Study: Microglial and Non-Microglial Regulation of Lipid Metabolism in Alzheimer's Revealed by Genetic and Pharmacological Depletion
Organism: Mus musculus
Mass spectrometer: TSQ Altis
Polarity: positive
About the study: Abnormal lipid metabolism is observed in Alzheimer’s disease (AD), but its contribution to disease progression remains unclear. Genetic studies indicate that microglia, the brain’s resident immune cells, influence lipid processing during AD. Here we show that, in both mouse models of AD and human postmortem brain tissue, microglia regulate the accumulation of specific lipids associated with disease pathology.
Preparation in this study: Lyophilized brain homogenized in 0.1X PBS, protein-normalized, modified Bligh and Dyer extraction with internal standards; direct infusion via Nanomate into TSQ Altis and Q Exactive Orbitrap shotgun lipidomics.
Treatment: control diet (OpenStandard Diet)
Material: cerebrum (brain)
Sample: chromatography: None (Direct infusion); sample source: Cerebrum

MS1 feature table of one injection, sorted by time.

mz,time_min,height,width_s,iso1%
649.0,0.43,1.9e5,5,-
614.7,0.43,1.5e5,5,-
723.6,0.44,2.4e6,92,-
825.1,0.44,3.3e5,14,-
728.1,0.44,3.2e5,8,-
931.0,0.44,3.0e5,6,-
932.5,0.44,2.6e5,10,-
982.6,0.44,2.5e5,50,-
941.8,0.44,2.5e5,29,-
935.3,0.44,2.4e5,31,-
984.7,0.44,2.2e5,18,-
957.8,0.44,2.1e5,27,-
733.7,0.45,5.1e5,11,-
912.8,0.45,2.9e5,6,-
940.3,0.45,2.8e5,24,-
869.9,0.45,2.6e5,15,-
905.2,0.45,2.6e5,36,-
971.0,0.45,2.6e5,8,-
944.5,0.45,2.5e5,14,-
892.0,0.45,2.4e5,17,-
618.5,0.45,1.8e5,32,-
915.0,0.47,3.8e5,13,-
687.9,0.47,3.7e5,10,-
911.3,0.47,2.7e5,45,-
874.4,0.47,2.6e5,35,-
714.4,0.47,2.6e5,77,-
872.9,0.47,2.1e5,5,-
615.1,0.47,1.9e5,16,-
601.8,0.47,1.6e5,10,-
611.8,0.47,1.5e5,12,-
896.3,0.48,4.3e5,7,-
717.8,0.48,3.8e5,43,-
992.2,0.48,2.9e5,7,-
943.7,0.48,2.5e5,42,-
891.1,0.48,2.4e5,11,-
909.8,0.48,2.3e5,6,-
977.8,0.48,2.2e5,6,-
889.1,0.48,2.0e5,9,-
656.4,0.48,1.7e5,15,-
884.8,0.49,2.6e5,8,-
635.0,0.49,1.8e5,18,-
620.3,0.49,1.6e5,6,-
665.9,0.49,1.3e5,10,-
751.3,0.51,4.9e5,6,-
937.4,0.51,2.7e5,24,-
989.9,0.51,2.6e5,34,-
987.7,0.51,2.3e5,8,-
938.6,0.52,2.9e5,24,-
603.1,0.52,1.8e5,13,-
604.8,0.52,1.6e5,5,-
666.7,0.52,1.6e5,23,-
662.9,0.52,1.6e5,7,-
749.3,0.53,1.1e6,91,-
829.6,0.53,4.7e5,96,-
905.6,0.53,2.7e5,30,-
936.8,0.53,2.2e5,9,-
822.6,0.55,8.3e5,91,-
928.5,0.55,2.5e5,22,-
906.9,0.55,2.4e5,10,-
924.4,0.55,2.3e5,10,-
619.8,0.55,1.8e5,9,-
638.1,0.55,1.6e5,4,-
609.8,0.55,1.6e5,13,-
898.0,0.56,3.5e5,13,-
945.5,0.56,3.2e5,16,-
968.4,0.56,2.7e5,16,-
972.3,0.56,2.7e5,26,-
975.5,0.56,2.4e5,31,-
950.6,0.56,2.4e5,23,-
942.0,0.56,2.3e5,12,-
988.6,0.56,2.3e5,49,-
666.2,0.56,2.2e5,10,-
645.9,0.56,1.6e5,10,-
746.6,0.57,1.2e6,28,-
947.4,0.57,3.4e5,6,-
852.2,0.57,3.0e5,6,-
974.9,0.57,2.4e5,36,-
960.0,0.57,2.3e5,6,-
893.2,0.57,2.0e5,22,-
977.6,0.57,1.9e5,6,-
971.9,0.59,3.4e5,10,-
688.4,0.59,2.9e5,38,-
872.0,0.59,2.9e5,9,-
941.3,0.59,2.5e5,18,-
991.0,0.59,2.4e5,25,-
966.4,0.59,2.3e5,6,-
955.7,0.59,2.3e5,31,-
983.4,0.59,2.3e5,22,-
998.7,0.59,2.3e5,14,-
910.2,0.59,2.0e5,15,-
922.3,0.59,2.0e5,16,-
664.2,0.59,1.5e5,5,-
904.5,0.60,2.9e5,82,-
912.4,0.60,2.9e5,14,-
859.0,0.60,2.8e5,10,-
689.7,0.60,2.7e5,10,-
992.8,0.60,2.7e5,31,-
978.5,0.60,2.6e5,62,-
670.5,0.60,2.5e5,95,-
923.4,0.60,2.4e5,20,-
960.6,0.60,2.4e5,16,-
962.7,0.60,2.4e5,43,-
965.4,0.60,2.3e5,38,-
865.2,0.60,1.8e5,11,-
620.6,0.60,1.4e5,11,-
968.9,0.61,3.5e5,17,-
645.6,0.61,3.1e5,79,-
707.8,0.61,2.9e5,9,-
882.2,0.61,2.6e5,34,-
886.8,0.61,2.6e5,15,-
977.1,0.61,2.4e5,39,-
887.7,0.61,2.4e5,6,75
984.6,0.61,2.3e5,8,-
678.1,0.61,1.8e5,14,-
608.5,0.61,1.4e5,8,-
668.8,0.61,1.2e5,9,-
878.9,0.63,3.3e5,8,-
631.3,0.63,2.9e5,6,-
913.4,0.63,2.9e5,6,-
876.1,0.63,2.6e5,13,-
934.8,0.63,2.5e5,11,-
955.1,0.63,2.4e5,22,-
870.9,0.63,2.1e5,6,-
868.1,0.63,2.1e5,9,-
719.0,0.64,3.2e5,14,-
954.5,0.64,3.0e5,11,-
953.0,0.64,2.7e5,6,-
891.6,0.64,2.7e5,38,-
603.5,0.64,2.5e5,13,-
959.6,0.64,2.2e5,37,-
631.9,0.64,2.1e5,10,-
862.0,0.65,2.6e5,13,-
611.7,0.65,1.6e5,10,-
900.0,0.67,3.7e5,10,-
714.8,0.67,2.9e5,25,-
995.2,0.67,2.3e5,18,-
909.1,0.67,2.2e5,6,-
918.8,0.67,2.0e5,14,-
877.4,0.68,3.7e5,7,-
719.4,0.68,3.4e5,31,-
727.2,0.68,3.3e5,6,-
996.1,0.68,2.6e5,14,-
864.2,0.68,2.6e5,6,-
948.6,0.68,2.5e5,32,-
615.6,0.68,2.5e5,8,-
921.9,0.68,2.0e5,13,-
611.0,0.68,1.8e5,19,-
650.2,0.68,1.7e5,8,-
749.8,0.69,9.6e5,5,-
731.8,0.69,7.0e5,12,-
876.5,0.69,2.9e5,6,-
861.1,0.69,2.7e5,7,-
940.8,0.69,2.6e5,42,-
924.7,0.69,2.5e5,29,-
904.0,0.69,2.1e5,14,-
648.9,0.69,2.0e5,14,-
614.8,0.69,1.7e5,8,-
636.7,0.69,1.5e5,18,-
956.4,0.71,3.2e5,5,85
601.1,0.71,3.0e5,5,-
689.0,0.71,2.9e5,22,-
989.5,0.71,2.7e5,42,-
974.3,0.71,2.5e5,34,-
908.2,0.71,2.3e5,3,-
889.6,0.71,2.3e5,18,-
664.6,0.71,1.5e5,13,-
936.4,0.72,2.4e5,34,-
997.5,0.72,1.9e5,6,-
613.9,0.72,1.7e5,17,-
626.4,0.72,1.5e5,25,-
688.6,0.73,2.7e5,8,-
945.5,0.73,2.6e5,10,-
601.9,0.73,2.0e5,12,-
920.9,0.75,2.6e5,13,-
686.6,0.75,2.1e5,18,-
960.9,0.75,1.7e5,21,-
712.0,0.76,3.9e5,6,-
895.9,0.76,2.8e5,12,-
884.8,0.76,2.7e5,21,-
932.4,0.76,2.1e5,26,-
665.0,0.76,1.8e5,7,-
972.8,0.78,2.1e5,19,-
889.0,0.78,2.0e5,10,-
646.1,0.78,1.7e5,7,-
634.6,0.78,1.5e5,4,-
662.3,0.78,1.3e5,6,-
670.9,0.79,1.9e5,10,-
873.9,0.79,1.9e5,9,-
647.1,0.79,1.3e5,3,-
871.8,0.80,3.1e5,6,-
719.9,0.80,2.4e5,10,-
998.8,0.80,2.1e5,20,-
609.5,0.80,1.6e5,15,-
619.7,0.80,1.6e5,24,-
612.8,0.80,1.4e5,11,-
729.1,0.82,2.6e5,6,-
989.0,0.82,2.3e5,4,-
887.8,0.82,2.3e5,15,-
870.2,0.83,2.8e5,9,-
962.3,0.83,2.5e5,35,88
